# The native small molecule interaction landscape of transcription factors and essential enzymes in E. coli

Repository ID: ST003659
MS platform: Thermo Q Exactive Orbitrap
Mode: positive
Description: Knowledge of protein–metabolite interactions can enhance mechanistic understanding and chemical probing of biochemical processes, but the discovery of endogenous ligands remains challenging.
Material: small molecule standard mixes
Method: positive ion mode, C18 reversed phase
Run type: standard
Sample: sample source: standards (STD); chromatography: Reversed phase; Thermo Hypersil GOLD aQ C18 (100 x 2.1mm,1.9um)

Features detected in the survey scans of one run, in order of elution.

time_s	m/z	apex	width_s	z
459	394.353	4.2e4	10	-
459	367.172	4.2e4	14	-
459	226.180	3.8e4	5	-
459	198.185	3.4e4	6	-
460	640.231	1.3e5	7	-
460	357.355	5.6e4	71	-
460	223.206	3.9e4	20	-
460	268.271	3.7e4	5	-
460	367.283	3.4e4	4	-
461	655.318	1.9e5	5	-
461	670.439	1.2e5	8	1
461	603.533	7.4e4	14	-
461	271.227	4.9e4	36	-
461	218.868	3.8e4	12	-
461	163.148	3.4e4	11	-
462	579.534	1.9e5	16	1
462	642.408	6.7e4	6	-
462	169.122	4.0e4	12	-
463	239.095	1.6e5	6	-
463	430.914	1.4e5	22	-
463	295.103	1.1e5	5	-
463	698.499	8.1e4	5	-
463	498.901	7.3e4	20	-
463	517.159	7.0e4	4	-
463	225.043	6.6e4	5	-
463	449.361	6.4e4	26	-
463	215.089	5.7e4	11	-
463	281.050	5.1e4	7	-
463	683.434	5.0e4	6	-
463	698.471	5.0e4	6	-
463	383.204	4.8e4	90	-
463	161.096	4.4e4	46	-
463	335.219	4.3e4	10	-
463	287.276	4.2e4	6	-
463	372.348	3.9e4	16	-
463	262.238	3.8e4	17	-
463	931.031	3.6e4	11	-
463	257.247	3.4e4	8	-
464	158.964	1.2e5	16	-
464	362.926	1.1e5	14	-
